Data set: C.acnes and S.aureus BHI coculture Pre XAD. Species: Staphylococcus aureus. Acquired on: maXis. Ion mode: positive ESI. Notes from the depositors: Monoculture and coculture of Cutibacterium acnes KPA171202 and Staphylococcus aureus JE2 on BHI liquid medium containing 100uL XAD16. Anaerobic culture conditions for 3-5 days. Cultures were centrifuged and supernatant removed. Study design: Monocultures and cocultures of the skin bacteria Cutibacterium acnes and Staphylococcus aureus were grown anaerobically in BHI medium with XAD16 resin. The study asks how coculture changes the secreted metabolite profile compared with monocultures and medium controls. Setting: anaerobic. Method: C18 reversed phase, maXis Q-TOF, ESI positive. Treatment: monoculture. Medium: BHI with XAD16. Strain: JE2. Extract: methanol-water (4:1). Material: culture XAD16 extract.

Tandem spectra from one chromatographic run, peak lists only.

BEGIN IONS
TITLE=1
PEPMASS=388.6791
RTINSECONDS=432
119.0482 7
129.0640 6
136.0731 79
137.0798 6
141.0637 7
159.0739 27
185.0890 16
197.1284 66
203.0988 100
204.1077 8
225.1233 17
226.1269 7
340.1613 12
383.2014 8
END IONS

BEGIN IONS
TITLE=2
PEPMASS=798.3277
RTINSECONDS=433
133.0855 11
147.1061 4
173.1110 4
177.1131 12
191.1199 4
372.1593 6
441.1751 6
459.1916 59
460.1887 15
528.2174 4
574.2202 14
711.3074 6
736.3214 4
798.3339 100
END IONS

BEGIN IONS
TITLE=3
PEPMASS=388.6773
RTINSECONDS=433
136.0736 90
141.0670 8
152.1045 12
159.0738 38
169.1346 11
197.1252 63
203.0995 100
204.1081 16
207.1123 12
225.1270 22
305.1045 12
322.1560 8
340.1474 14
366.1614 8
END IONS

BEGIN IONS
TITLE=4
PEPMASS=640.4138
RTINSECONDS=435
101.0621 13
103.0764 13
129.0928 20
133.0875 100
147.0996 26
153.1010 16
173.1031 13
173.1185 15
177.1115 77
191.1245 17
205.1414 15
221.1391 16
235.1531 16
360.1909 22
END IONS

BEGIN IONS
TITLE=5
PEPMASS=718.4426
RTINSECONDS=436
101.0566 16
129.0929 19
131.0919 17
133.0860 100
147.1007 29
173.0937 18
175.1064 19
177.1140 61
191.1306 20
195.1178 13
205.1398 14
221.1440 17
222.1458 13
235.1538 16
END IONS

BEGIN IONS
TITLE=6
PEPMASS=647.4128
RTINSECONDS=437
129.0916 36
131.0877 17
133.0872 100
147.1026 26
153.0989 22
175.1138 21
177.1111 98
180.1082 16
188.1069 19
191.1272 38
197.1311 20
199.0910 16
217.1239 18
235.1542 21
END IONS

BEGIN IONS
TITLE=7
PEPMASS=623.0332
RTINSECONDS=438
133.0849 13
289.9432 7
331.9540 13
351.9560 9
393.9693 23
413.9729 16
415.9712 15
455.9832 20
475.9905 23
477.9851 38
540.0031 100
541.0030 12
558.0163 32
623.0258 90
END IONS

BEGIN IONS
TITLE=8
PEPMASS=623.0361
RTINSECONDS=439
133.0850 11
289.9448 7
331.9532 14
351.9576 7
393.9698 21
413.9744 14
415.9693 12
455.9850 18
475.9940 21
477.9869 41
540.0023 97
541.0096 13
558.0161 31
623.0279 100
END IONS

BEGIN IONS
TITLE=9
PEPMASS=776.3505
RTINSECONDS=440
133.0888 13
136.0642 11
159.0654 26
177.1173 13
197.1254 10
203.1096 100
340.1556 12
366.1695 14
383.1596 17
383.2049 22
411.1607 37
411.1988 64
412.2090 16
574.2524 12
END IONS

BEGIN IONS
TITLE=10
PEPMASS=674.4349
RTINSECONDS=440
129.0856 15
131.0831 23
133.0867 100
147.1038 46
161.1228 14
171.1021 13
173.1183 19
177.1139 81
178.1143 15
191.1285 37
205.1427 14
221.1420 20
229.1440 13
235.1552 22
END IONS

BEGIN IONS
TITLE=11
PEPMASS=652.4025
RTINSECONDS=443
103.0768 12
129.0937 18
131.0896 16
133.0872 100
147.1005 34
158.0951 16
165.1016 22
177.1146 76
191.1259 19
199.0976 13
213.1188 13
229.1571 11
235.1539 13
244.1272 14
END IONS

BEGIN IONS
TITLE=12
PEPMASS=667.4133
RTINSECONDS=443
102.0733 19
103.0778 30
129.0896 22
131.1062 19
133.0871 100
147.0994 46
153.1021 22
173.1147 27
175.1134 20
177.1130 88
187.1140 18
191.1276 31
235.1501 21
253.1622 19
END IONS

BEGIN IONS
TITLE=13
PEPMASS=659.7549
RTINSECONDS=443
101.0595 10
113.0619 9
129.0921 16
131.0943 13
133.0840 88
147.0978 45
173.1136 16
177.1109 100
178.1162 10
191.1280 29
199.0939 14
221.1328 14
235.1487 10
249.1717 12
END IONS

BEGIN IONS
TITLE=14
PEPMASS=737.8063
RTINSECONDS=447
101.0611 21
117.0900 15
129.0936 13
133.0862 100
147.1034 44
173.1101 18
177.1107 55
191.1330 44
199.0981 21
205.1435 17
221.1377 16
229.1562 22
235.1503 26
473.2680 12
END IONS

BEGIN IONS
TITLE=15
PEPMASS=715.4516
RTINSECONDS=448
101.0616 12
103.0738 18
129.0903 32
133.0863 100
147.1012 26
173.1147 21
177.1110 50
191.1292 22
205.1425 19
221.1360 15
229.1517 11
235.1508 11
581.3405 11
713.2844 19
END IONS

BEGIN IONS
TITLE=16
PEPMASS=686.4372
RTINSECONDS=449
101.0593 27
102.0680 21
129.0940 29
131.0881 27
133.0874 88
147.1009 57
177.1109 100
180.1071 21
191.1281 29
205.1406 22
221.1382 20
229.1536 34
235.1572 22
360.1878 23
END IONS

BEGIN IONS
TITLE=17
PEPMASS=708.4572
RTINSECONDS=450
101.0575 16
131.0899 20
133.0860 100
134.0871 15
147.1033 31
172.1084 14
173.1034 14
177.1147 72
191.1278 35
205.1452 17
221.1367 17
249.1651 17
449.2726 16
648.2966 13
END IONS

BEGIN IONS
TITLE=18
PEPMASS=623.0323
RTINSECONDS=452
289.9445 8
331.9535 13
351.9586 8
393.9698 19
413.9759 16
415.9719 17
455.9866 20
457.9838 6
475.9931 19
477.9896 38
540.0054 100
541.0068 11
558.0151 31
623.0314 91
END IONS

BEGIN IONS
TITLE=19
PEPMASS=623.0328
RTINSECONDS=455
289.9480 12
291.9436 9
331.9518 14
351.9607 13
353.9650 10
393.9738 33
413.9758 29
415.9748 19
455.9872 21
476.0007 28
477.9930 43
540.0093 100
540.9974 13
558.0209 35
END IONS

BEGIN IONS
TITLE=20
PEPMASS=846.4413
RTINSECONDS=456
119.0857 33
120.0905 6
133.0840 5
135.0795 12
136.0857 4
147.0655 6
177.1081 4
281.1375 14
415.2132 35
416.2132 5
437.1928 100
438.1953 4
END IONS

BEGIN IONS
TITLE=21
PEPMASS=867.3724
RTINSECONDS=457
176.1283 4
177.1100 5
187.1083 4
211.1451 6
245.1127 6
360.1942 5
437.1946 21
453.1673 100
454.1697 24
455.1688 10
END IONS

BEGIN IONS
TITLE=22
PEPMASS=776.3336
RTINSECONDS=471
136.0739 20
159.0728 21
203.1007 100
204.1111 6
225.1216 19
229.1459 7
340.1460 16
366.1708 10
383.1848 12
411.1850 53
412.1759 10
546.2372 6
574.2417 9
575.2484 7
END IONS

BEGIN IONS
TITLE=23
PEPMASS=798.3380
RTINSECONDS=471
133.0844 8
183.1418 11
184.0703 8
216.1497 8
229.1552 8
441.1778 10
459.1848 27
460.1797 14
496.2530 9
528.1956 9
574.2091 21
575.2193 10
711.2891 9
798.3286 100
END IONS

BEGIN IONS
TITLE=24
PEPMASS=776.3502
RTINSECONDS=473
136.0759 34
159.0776 12
177.1121 13
184.0692 10
197.1261 11
203.1017 100
225.1234 26
261.1270 13
341.1524 10
366.1603 16
383.1945 27
411.1893 79
412.1789 19
574.2261 10
END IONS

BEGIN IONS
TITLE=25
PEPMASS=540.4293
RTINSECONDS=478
102.0927 17
123.1180 15
132.1001 5
283.2597 34
284.2660 8
340.3201 100
341.3247 23
342.3291 5
366.3375 8
540.4229 16
END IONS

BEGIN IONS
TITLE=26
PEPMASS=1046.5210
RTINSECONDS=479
211.1573 6
215.1334 8
244.1688 6
245.1134 18
277.0981 5
316.1714 5
395.1752 6
428.2123 5
468.1783 6
583.3132 11
614.3317 5
666.2878 6
721.3628 6
1046.5116 100
END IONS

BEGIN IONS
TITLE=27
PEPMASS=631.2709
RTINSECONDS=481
145.1007 12
147.0749 18
184.0733 23
199.0971 11
205.1417 11
220.1515 19
229.0977 100
229.1515 12
230.1016 13
241.0795 18
249.1683 27
258.1112 18
283.1389 15
451.2106 19
END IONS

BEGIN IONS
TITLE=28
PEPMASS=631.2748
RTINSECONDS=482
130.0551 9
133.0860 9
183.0918 13
183.1513 8
184.0736 21
220.1612 8
229.0992 100
230.1009 14
240.0979 10
241.0753 14
249.1671 15
258.1049 8
276.1264 9
631.2737 25
END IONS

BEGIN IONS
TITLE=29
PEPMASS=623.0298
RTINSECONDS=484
289.9401 7
331.9541 10
351.9596 8
393.9695 18
413.9780 14
415.9743 15
455.9877 23
475.9944 23
477.9920 41
478.9899 8
540.0073 98
541.0069 13
558.0173 32
623.0355 100
END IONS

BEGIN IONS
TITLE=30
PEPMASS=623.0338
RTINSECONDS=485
289.9417 10
331.9541 16
351.9583 10
393.9698 26
413.9768 17
415.9717 15
455.9839 24
457.9853 9
475.9907 27
477.9872 44
540.0037 98
541.0059 14
558.0147 37
623.0276 100
END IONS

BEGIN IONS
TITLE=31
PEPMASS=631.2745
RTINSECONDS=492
141.1020 7
183.0923 8
183.1515 6
184.0748 16
220.1577 13
229.0977 100
229.1513 8
230.0975 21
241.0771 9
257.0887 7
258.1072 19
283.1407 9
287.0013 6
485.2034 6
END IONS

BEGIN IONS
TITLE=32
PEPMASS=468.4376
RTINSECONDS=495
102.0887 12
138.9093 5
211.1441 5
260.1492 5
294.1768 6
311.2987 88
312.3010 23
324.1071 5
328.3213 11
329.3088 6
368.3509 100
369.3527 26
370.3626 9
422.2310 5
END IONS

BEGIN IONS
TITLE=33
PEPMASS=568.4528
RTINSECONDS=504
102.0906 11
123.1150 15
282.2784 12
311.2891 28
312.2951 9
328.3348 5
368.3521 100
369.3575 24
394.3641 5
395.3769 6
568.4545 12
END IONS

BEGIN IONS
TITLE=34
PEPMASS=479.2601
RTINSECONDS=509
123.1157 8
152.0543 6
165.0661 5
203.1086 6
229.0505 8
237.0493 8
285.1201 6
294.1691 21
311.1313 7
432.1964 9
434.2030 8
441.2443 6
477.2455 7
479.2643 100
END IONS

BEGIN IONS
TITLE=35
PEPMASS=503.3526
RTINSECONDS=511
132.0962 3
136.0713 3
147.1164 3
158.0647 3
170.0585 5
199.1631 3
200.0645 4
227.1260 4
245.1184 3
246.1395 4
354.9577 3
397.2565 3
501.3099 7
503.3520 100
END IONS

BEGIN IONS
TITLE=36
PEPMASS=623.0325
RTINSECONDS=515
331.9511 10
333.9469 7
351.9590 9
353.9575 8
393.9694 18
413.9721 15
415.9719 14
455.9844 25
475.9909 20
477.9867 40
540.0027 100
541.0089 13
558.0142 30
623.0312 76
END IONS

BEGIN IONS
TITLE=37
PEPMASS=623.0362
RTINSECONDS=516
289.9430 8
331.9543 9
351.9586 7
393.9667 21
413.9737 13
415.9686 13
455.9850 23
457.9792 7
475.9902 24
477.9865 39
540.0024 100
541.0031 10
558.0149 29
623.0271 95
END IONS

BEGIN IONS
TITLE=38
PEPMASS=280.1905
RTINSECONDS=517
150.0905 4
152.1081 5
195.0878 11
224.1267 100
225.1298 11
280.1880 55
END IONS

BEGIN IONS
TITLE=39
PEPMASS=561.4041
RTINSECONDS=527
130.0621 32
205.0903 34
245.1249 28
252.1321 35
257.1415 45
278.1638 28
282.2740 60
296.1667 34
299.3041 42
310.3094 100
377.1661 27
442.2876 33
519.2638 27
559.5147 47
END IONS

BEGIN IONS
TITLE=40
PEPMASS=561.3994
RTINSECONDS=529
124.1158 5
147.0718 5
174.1278 5
202.1398 5
205.1187 5
237.0169 6
282.2787 12
287.1225 5
310.3094 7
313.1633 7
354.1237 5
427.2586 6
559.5194 13
561.3989 100
END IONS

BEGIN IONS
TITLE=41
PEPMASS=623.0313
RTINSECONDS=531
331.9537 14
351.9569 9
353.9575 6
393.9693 23
413.9756 14
415.9702 14
455.9877 21
457.9847 6
475.9959 23
477.9888 38
540.0054 100
541.0070 13
558.0157 32
623.0306 90
END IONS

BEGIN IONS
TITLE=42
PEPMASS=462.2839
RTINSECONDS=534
135.1131 7
177.0931 7
181.1242 32
182.1198 16
189.0316 8
208.1348 32
216.1001 8
290.1493 20
350.1587 30
402.2613 26
403.2804 9
418.1913 8
460.3315 9
462.2833 100
END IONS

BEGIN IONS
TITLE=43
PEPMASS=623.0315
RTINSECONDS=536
289.9437 7
331.9553 13
351.9609 8
393.9710 23
413.9786 13
415.9747 11
455.9878 21
457.9830 6
475.9951 20
477.9919 41
540.0082 100
541.0129 11
558.0186 33
623.0338 96
END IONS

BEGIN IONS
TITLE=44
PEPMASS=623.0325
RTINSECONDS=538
287.9482 6
289.9433 7
331.9525 12
351.9592 8
393.9706 25
413.9767 16
415.9734 14
455.9872 19
475.9937 22
477.9877 39
540.0068 100
541.0095 14
558.0157 33
623.0331 100
END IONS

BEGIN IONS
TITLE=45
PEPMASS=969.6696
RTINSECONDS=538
155.0857 8
176.0711 6
251.0318 5
263.1344 5
319.2169 5
332.1504 5
359.2254 5
424.2459 5
430.9608 5
473.2409 5
473.2757 6
477.2284 5
515.3232 5
969.6713 100
END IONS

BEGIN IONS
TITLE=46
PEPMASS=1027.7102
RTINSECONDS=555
122.0333 5
176.1479 6
244.1270 5
251.0987 7
457.2086 4
513.3600 5
555.1003 5
583.3091 5
589.2123 5
700.2927 4
762.8785 6
1025.4512 4
1025.6857 4
1027.7102 100
END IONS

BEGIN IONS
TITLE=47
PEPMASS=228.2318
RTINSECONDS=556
129.0723 6
131.0583 6
148.0858 28
153.1054 11
173.0744 6
181.0974 6
182.1544 7
183.0925 82
184.0673 6
184.0960 10
189.1145 14
199.0868 6
212.2055 6
228.2330 100
END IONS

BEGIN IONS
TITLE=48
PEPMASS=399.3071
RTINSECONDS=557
105.0718 5
117.9942 5
143.0758 4
213.0519 5
237.1113 4
240.1414 6
262.2543 4
285.1093 7
290.1296 4
291.1722 9
336.2212 14
383.1360 11
397.2353 23
399.3074 100
END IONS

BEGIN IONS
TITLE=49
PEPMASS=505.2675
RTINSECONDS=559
123.1156 4
124.1125 20
136.0527 100
137.0548 9
138.0489 18
162.0668 4
218.1308 5
505.2684 7
END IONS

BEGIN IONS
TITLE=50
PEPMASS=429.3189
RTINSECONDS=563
96.9970 4
114.0932 4
135.1171 4
137.0100 4
155.0167 11
171.0123 13
182.1272 5
189.0173 6
190.0754 4
221.1703 4
295.1304 4
319.3024 5
387.1931 6
429.3161 100
END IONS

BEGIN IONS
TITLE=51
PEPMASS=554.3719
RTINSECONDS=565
117.0919 15
175.1361 8
234.1734 8
266.1379 10
291.2152 8
331.2104 8
371.2447 10
389.2513 17
429.2807 10
447.2960 11
505.3343 9
551.6354 11
552.3533 10
554.3729 100
END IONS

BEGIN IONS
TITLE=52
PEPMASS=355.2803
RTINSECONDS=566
112.0748 4
123.1205 4
133.0670 13
149.0589 4
151.0786 6
153.0759 4
180.0374 4
188.1085 4
189.1169 5
195.1133 5
211.2432 3
261.1676 4
272.1580 5
355.2827 100
END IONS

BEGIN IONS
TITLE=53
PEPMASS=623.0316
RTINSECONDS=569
289.9448 7
331.9521 10
351.9607 8
393.9705 20
413.9750 14
415.9739 14
455.9855 19
475.9921 23
477.9889 39
478.9913 6
540.0050 100
541.0070 11
558.0167 33
623.0325 89
END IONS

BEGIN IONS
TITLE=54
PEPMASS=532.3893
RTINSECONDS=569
113.9676 15
117.0900 33
119.0872 29
132.0961 24
166.0846 19
173.1285 20
233.1747 32
263.1273 30
285.0867 25
313.1799 18
419.1758 16
422.2119 26
530.3562 24
532.3912 100
END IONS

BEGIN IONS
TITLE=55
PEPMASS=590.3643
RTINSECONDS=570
216.1392 14
234.1530 16
244.1355 9
262.1422 24
280.1528 24
310.3055 13
418.2181 20
470.3246 15
478.2348 9
530.3411 38
531.3492 17
587.5420 44
588.5558 35
590.3668 100
END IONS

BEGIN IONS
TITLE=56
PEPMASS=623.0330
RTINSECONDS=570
289.9435 6
331.9532 13
351.9597 10
393.9696 24
413.9758 14
415.9708 14
455.9867 21
457.9841 7
475.9924 21
477.9887 37
540.0054 100
541.0078 12
558.0158 33
623.0304 99
END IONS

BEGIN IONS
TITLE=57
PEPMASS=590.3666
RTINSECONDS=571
216.1367 14
234.1479 28
262.1429 26
280.1527 22
310.3083 11
419.2206 11
470.3219 16
474.2898 11
478.2418 12
530.3511 45
531.3527 18
587.5495 100
588.5520 28
590.3653 93
END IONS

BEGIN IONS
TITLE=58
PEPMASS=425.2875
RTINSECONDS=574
118.0852 1
123.0895 1
130.0843 2
137.0580 1
162.0548 1
213.0056 2
235.0957 2
319.2876 2
324.3270 13
326.1353 2
382.2326 2
423.2343 2
423.2668 2
425.2868 100
END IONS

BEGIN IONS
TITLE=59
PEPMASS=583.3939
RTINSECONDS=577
117.0916 25
132.1033 16
175.1352 11
233.1745 10
251.1406 14
331.2130 12
335.1954 15
409.2722 17
418.2928 11
421.2551 41
497.3606 10
558.0228 61
581.4169 11
583.3966 100
END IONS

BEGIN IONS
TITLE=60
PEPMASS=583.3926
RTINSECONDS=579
117.0931 24
175.1326 10
223.1423 11
233.1743 17
307.2031 12
331.2078 10
367.2220 11
389.2486 9
409.2732 19
421.2587 13
429.2796 15
521.3960 10
558.0191 48
583.3993 100
END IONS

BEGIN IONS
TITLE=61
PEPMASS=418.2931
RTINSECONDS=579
131.0729 6
197.0576 6
213.1081 6
296.2688 6
304.1450 6
306.1659 23
313.2668 9
332.8987 6
336.2224 6
373.1756 6
375.1763 6
381.2885 45
382.2923 16
418.2923 100
END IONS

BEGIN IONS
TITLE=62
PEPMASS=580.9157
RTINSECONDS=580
117.0929 77
132.1018 68
167.0550 53
175.1325 42
233.1817 43
291.2161 50
299.0578 51
331.2065 45
367.2229 54
389.2495 100
447.2970 99
448.2920 47
497.3545 43
505.3435 78
END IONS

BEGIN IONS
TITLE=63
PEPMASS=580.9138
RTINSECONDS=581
175.1358 64
186.1209 25
233.1758 74
313.2029 44
317.1905 33
331.2114 72
335.1973 33
371.2378 26
389.2528 61
390.2530 30
447.2941 100
505.3368 62
521.3934 31
563.3759 34
END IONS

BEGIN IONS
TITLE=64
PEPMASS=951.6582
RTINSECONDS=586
157.1234 2
158.1210 2
215.1653 2
238.8578 2
289.1667 3
326.2012 2
337.1676 2
465.2182 2
499.2457 2
615.3087 2
685.4255 2
863.4030 2
951.6569 100
END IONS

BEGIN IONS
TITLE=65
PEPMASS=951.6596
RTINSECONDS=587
115.0758 4
157.1237 4
215.1659 3
216.1732 3
290.1691 2
293.1770 2
294.2031 3
299.2546 3
363.1744 2
383.2422 3
478.3382 2
685.4343 4
947.6972 3
951.6574 100
END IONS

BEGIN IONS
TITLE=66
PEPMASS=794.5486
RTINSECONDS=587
132.1016 18
136.0623 9
439.2005 13
495.2655 75
496.2695 22
551.3297 100
552.3379 27
553.3337 5
607.3900 68
608.3943 49
609.4004 9
663.4520 84
664.4592 26
665.4465 6
END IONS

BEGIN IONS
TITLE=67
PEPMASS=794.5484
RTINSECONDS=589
132.1029 22
439.2030 7
495.2676 74
496.2648 26
551.3257 100
552.3292 32
553.3364 5
607.3895 93
608.3947 32
609.3994 8
663.4520 64
664.4558 29
665.4699 7
END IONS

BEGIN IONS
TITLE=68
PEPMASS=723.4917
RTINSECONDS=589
439.2028 8
495.2649 41
496.2693 13
551.3289 40
552.3311 16
607.3898 32
608.3936 14
663.4544 16
664.4568 7
685.4354 100
686.4380 31
END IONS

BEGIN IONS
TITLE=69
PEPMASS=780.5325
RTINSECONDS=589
116.0719 20
118.0893 14
439.2088 9
495.2665 83
496.2717 19
551.3282 100
552.3331 54
553.3349 12
607.3891 99
608.3958 35
609.3980 12
663.4510 50
664.4550 26
665.4544 11
END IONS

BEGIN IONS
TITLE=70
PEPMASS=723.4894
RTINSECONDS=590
439.2028 9
495.2653 51
496.2711 14
551.3276 48
552.3322 16
607.3914 42
608.3935 15
663.4519 18
664.4570 7
685.4337 100
686.4382 26
END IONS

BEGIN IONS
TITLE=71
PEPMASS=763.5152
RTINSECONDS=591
101.0718 100
102.0730 7
102.0895 15
103.1262 7
104.0724 5
495.2697 9
551.3332 17
552.3280 5
607.3878 15
663.4477 7
END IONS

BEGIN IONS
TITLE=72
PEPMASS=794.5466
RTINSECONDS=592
132.1014 25
439.2024 7
495.2657 68
496.2721 22
497.2731 4
551.3290 100
552.3322 39
553.3357 7
607.3903 98
608.3939 43
609.3937 7
663.4534 70
664.4572 27
665.4615 8
END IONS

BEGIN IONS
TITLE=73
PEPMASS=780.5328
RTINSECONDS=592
116.0705 10
118.0870 21
439.2071 16
495.2677 72
496.2727 22
551.3297 100
552.3367 35
553.3362 7
607.3949 94
608.3981 34
609.4007 12
663.4537 68
664.4611 25
665.4634 7
END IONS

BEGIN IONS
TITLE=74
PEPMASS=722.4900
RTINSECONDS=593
439.2025 15
495.2667 85
496.2697 29
497.2725 4
551.3286 100
552.3321 31
553.3354 6
607.3911 71
608.3948 28
609.3968 6
663.4536 36
664.4571 17
685.4349 93
686.4402 5
END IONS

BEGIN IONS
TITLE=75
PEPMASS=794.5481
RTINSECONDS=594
132.1024 15
439.2035 6
495.2640 75
496.2709 23
551.3276 100
552.3302 35
553.3344 9
607.3910 97
608.3936 36
609.3962 7
663.4522 62
664.4596 29
665.4658 7
END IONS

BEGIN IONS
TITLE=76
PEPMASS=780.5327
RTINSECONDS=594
116.0717 7
118.0870 18
120.1019 5
439.2040 12
495.2654 78
496.2690 28
551.3296 100
552.3307 34
553.3339 9
607.3917 93
608.3959 36
663.4527 45
664.4568 25
665.4570 5
END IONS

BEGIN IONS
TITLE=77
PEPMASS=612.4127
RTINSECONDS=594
175.1294 11
176.1358 12
233.1735 13
308.1427 14
313.1982 18
331.2146 9
389.2516 29
447.2929 45
503.3252 7
505.3412 16
506.3446 9
563.3724 10
564.3808 8
612.4143 100
END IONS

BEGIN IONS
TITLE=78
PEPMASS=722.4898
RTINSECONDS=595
439.2027 16
495.2650 93
496.2699 27
551.3276 100
552.3321 34
553.3331 6
607.3887 75
608.3934 31
609.3954 8
663.4529 41
664.4560 18
685.4344 92
686.4394 6
END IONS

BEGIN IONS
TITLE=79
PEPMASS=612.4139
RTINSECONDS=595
117.0897 7
175.1313 14
233.1750 10
308.1494 8
313.1949 6
314.1985 5
389.2557 24
447.2903 13
487.3309 8
505.3468 5
561.3599 5
563.3694 7
564.3862 4
612.4114 100
END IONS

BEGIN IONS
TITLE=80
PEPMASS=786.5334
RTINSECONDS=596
124.0876 100
125.0823 28
495.2673 13
496.2750 6
551.3309 17
552.3311 7
553.3395 5
607.3901 16
608.3909 6
663.4564 8
664.4523 5
END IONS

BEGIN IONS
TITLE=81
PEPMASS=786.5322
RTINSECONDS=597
124.0869 100
125.0816 30
495.2646 13
496.2671 5
551.3288 19
552.3295 7
607.3903 16
608.3906 5
663.4540 8
END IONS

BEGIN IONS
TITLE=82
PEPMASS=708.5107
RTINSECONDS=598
244.1327 16
245.1315 8
369.1718 6
439.2082 17
495.2658 82
496.2685 36
497.2741 9
551.3257 100
552.3311 40
607.3879 96
608.3948 22
609.4008 10
663.4501 43
664.4491 26
END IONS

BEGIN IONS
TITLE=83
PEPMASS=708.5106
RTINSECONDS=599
244.1285 17
389.2064 5
439.2017 10
495.2648 100
496.2692 22
551.3269 64
552.3295 25
553.3354 8
607.3910 44
608.3923 30
609.3939 5
663.4517 28
664.4597 11
END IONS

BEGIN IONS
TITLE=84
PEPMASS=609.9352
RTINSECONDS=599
117.0895 40
175.1338 81
215.1701 27
233.1729 34
291.2146 27
308.1547 52
313.2051 37
324.1462 25
331.2100 30
371.2334 23
389.2519 100
447.2895 79
505.3314 44
563.3817 53
END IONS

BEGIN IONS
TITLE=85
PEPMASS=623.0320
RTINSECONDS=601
289.9430 7
331.9549 13
351.9579 9
373.9648 7
393.9711 25
413.9769 14
415.9713 13
455.9867 19
475.9933 22
477.9895 38
540.0056 96
541.0079 11
558.0176 33
623.0322 100
END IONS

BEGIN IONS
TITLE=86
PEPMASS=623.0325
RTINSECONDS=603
289.9428 8
331.9546 10
351.9590 9
393.9711 24
413.9761 15
415.9722 14
455.9873 21
457.9814 6
475.9938 24
477.9881 40
540.0062 100
541.0079 11
558.0172 32
623.0314 99
END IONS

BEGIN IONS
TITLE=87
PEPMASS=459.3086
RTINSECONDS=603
133.0991 2
211.0240 2
212.1605 2
254.9631 2
291.0781 5
350.2137 2
400.2524 2
403.2028 3
457.3506 16
459.3064 100
END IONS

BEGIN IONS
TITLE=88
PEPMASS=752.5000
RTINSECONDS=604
137.0404 8
439.2046 8
495.2639 87
496.2689 42
497.2713 10
551.3270 88
552.3247 28
553.3308 23
607.3920 100
608.3986 29
663.4484 39
664.4496 25
685.4390 25
686.4483 8
END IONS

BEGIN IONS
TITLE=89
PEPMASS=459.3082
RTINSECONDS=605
457.3483 43
459.3065 100
END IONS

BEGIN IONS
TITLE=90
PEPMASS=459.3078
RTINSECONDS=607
457.3483 50
459.3082 100
END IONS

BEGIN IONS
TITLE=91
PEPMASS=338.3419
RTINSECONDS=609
110.0923 5
111.1153 6
145.0790 4
147.0861 6
168.0435 5
189.0727 5
224.1261 100
225.1337 34
226.1263 6
254.1422 4
283.1731 5
293.1894 7
298.2675 5
336.2528 50
END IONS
